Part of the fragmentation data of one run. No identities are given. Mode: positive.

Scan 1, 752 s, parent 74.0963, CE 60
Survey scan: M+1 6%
m/z: 74.060; 74.068; 74.096
Relative: 1; 1; 100

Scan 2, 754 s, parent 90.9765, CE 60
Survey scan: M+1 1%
m/z: 62.982; 63.083; 76.038; 77.979
Relative: 100; 38; 35; 36

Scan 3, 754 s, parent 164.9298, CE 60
m/z: 56.942; 62.982; 68.982; 70.998; 73.013; 86.993; 91.024; 101.008; 104.963; 105.003; 119.019; 123.014; 133.034; 137.029; 164.930
Relative: 8; 5; 69; 3; 4; 100; 5; 21; 6; 49; 83; 3; 6; 16; 5

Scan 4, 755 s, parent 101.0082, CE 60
m/z: 59.049; 69.070
Relative: 100; 22

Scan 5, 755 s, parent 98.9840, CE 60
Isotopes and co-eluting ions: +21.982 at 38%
m/z: 62.963; 80.973; 98.984
Relative: 1; 2; 100

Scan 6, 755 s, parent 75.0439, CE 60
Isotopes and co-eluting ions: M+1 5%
m/z: 74.988; 75.044; 75.100
Relative: 1; 100; 40

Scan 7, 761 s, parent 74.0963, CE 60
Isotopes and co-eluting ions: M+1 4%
m/z: 74.060; 74.068; 74.096
Relative: 1; 1; 100

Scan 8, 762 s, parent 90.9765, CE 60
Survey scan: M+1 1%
m/z: 62.982; 88.863; 88.924
Relative: 100; 54; 54

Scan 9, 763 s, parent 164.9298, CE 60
m/z: 56.942; 62.982; 68.982; 73.013; 86.993; 91.024; 101.008; 104.963; 105.003; 119.019; 123.014; 133.035; 137.029; 164.930
Relative: 8; 5; 68; 4; 100; 5; 20; 6; 49; 80; 4; 5; 15; 5

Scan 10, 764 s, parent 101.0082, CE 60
m/z: 59.049; 69.070
Relative: 100; 21

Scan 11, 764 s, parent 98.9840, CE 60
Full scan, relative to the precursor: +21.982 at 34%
m/z: 62.963; 80.974; 98.984
Relative: 1; 2; 100

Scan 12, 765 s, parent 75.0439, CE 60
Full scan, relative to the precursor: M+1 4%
m/z: 74.988; 75.044; 75.100
Relative: 1; 100; 37

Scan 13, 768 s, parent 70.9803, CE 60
m/z: 56.037; 56.965; 62.846; 66.816; 70.980
Relative: 12; 100; 8; 9; 61

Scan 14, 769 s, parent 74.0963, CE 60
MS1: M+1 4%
m/z: 74.060; 74.068; 74.096
Relative: 1; 1; 100

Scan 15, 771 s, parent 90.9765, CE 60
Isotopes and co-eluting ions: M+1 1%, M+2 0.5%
m/z: 62.982; 65.038
Relative: 100; 55

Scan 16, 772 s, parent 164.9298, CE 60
m/z: 56.942; 62.982; 68.982; 73.013; 86.993; 91.024; 101.008; 104.963; 105.003; 119.019; 123.014; 133.034; 137.029; 164.930
Relative: 10; 6; 64; 4; 100; 5; 20; 7; 50; 88; 4; 7; 17; 6

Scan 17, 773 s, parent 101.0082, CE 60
m/z: 59.049; 69.070
Relative: 100; 21

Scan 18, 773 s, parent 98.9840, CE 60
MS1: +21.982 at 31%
m/z: 62.963; 80.973; 98.984
Relative: 1; 3; 100

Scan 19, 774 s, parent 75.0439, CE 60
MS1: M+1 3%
m/z: 74.988; 75.044; 75.100
Relative: 1; 100; 34

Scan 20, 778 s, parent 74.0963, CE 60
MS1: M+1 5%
m/z: 57.070; 74.096
Relative: 1; 100

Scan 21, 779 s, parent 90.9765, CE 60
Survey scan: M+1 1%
m/z: 58.961; 62.982; 65.039
Relative: 43; 100; 66

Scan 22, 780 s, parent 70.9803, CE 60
m/z: 53.809; 54.426; 55.029; 56.037; 56.965; 58.968; 70.980
Relative: 6; 6; 7; 8; 100; 6; 64

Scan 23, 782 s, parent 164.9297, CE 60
m/z: 56.942; 68.982; 72.937; 73.013; 86.993; 90.948; 91.024; 101.008; 104.963; 105.003; 118.942; 119.019; 123.014; 133.034; 137.029
Relative: 15; 67; 4; 4; 100; 3; 5; 20; 10; 52; 3; 86; 4; 6; 16

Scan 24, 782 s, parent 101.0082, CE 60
m/z: 59.049; 69.070
Relative: 100; 21

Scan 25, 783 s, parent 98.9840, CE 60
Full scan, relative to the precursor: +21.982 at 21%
m/z: 62.963; 80.974; 98.984
Relative: 1; 3; 100

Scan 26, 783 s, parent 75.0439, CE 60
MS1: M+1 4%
m/z: 74.988; 75.044; 75.100
Relative: 1; 100; 25

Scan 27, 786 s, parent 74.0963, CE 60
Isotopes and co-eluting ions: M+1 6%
m/z: 57.070; 74.096
Relative: 1; 100

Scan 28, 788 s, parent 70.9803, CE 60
m/z: 56.965; 60.370; 61.354; 70.980
Relative: 100; 4; 4; 91

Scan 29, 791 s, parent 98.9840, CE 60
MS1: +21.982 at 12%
m/z: 62.963; 80.973; 98.984
Relative: 1; 3; 100

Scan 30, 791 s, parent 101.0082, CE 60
m/z: 59.049; 69.070
Relative: 100; 21

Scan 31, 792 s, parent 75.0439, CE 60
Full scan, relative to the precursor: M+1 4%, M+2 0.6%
m/z: 75.044; 75.100
Relative: 100; 5

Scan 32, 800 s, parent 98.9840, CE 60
m/z: 62.963; 80.973; 98.984
Relative: 1; 5; 100

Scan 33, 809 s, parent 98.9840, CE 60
m/z: 62.963; 80.974; 98.984
Relative: 1; 5; 100

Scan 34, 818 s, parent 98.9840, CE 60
m/z: 62.963; 80.973; 98.984
Relative: 1; 5; 100

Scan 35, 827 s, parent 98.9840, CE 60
m/z: 62.963; 80.973; 98.984
Relative: 1; 4; 100

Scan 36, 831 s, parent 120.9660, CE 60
m/z: 56.965; 70.942; 78.997; 84.960; 88.952; 91.054; 97.008; 102.970; 105.045; 111.023
Relative: 28; 5; 9; 100; 4; 3; 16; 13; 3; 9

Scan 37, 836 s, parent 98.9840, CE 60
m/z: 62.963; 80.973; 98.984
Relative: 1; 5; 100

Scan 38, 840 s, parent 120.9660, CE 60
m/z: 56.965; 70.942; 78.997; 84.960; 88.952; 93.070; 97.007; 102.970; 105.045; 111.023
Relative: 26; 3; 6; 100; 4; 4; 12; 11; 3; 9

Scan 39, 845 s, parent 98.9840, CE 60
m/z: 62.963; 80.974; 98.984
Relative: 1; 4; 100

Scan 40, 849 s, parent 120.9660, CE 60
m/z: 56.965; 78.997; 84.960; 91.054; 93.070; 97.008; 102.970; 111.023
Relative: 25; 7; 100; 3; 3; 10; 13; 8

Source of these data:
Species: Quercus ilex
Acquired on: Thermo Q Exactive Orbitrap
This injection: time: day 12; treatment: control (watered, not inoculated); method: positive mode; material: leaf; chromatography: Reversed phase; ACQUITY UPLC BEH C18 (100 x 2.1mm,1.7um)
Study: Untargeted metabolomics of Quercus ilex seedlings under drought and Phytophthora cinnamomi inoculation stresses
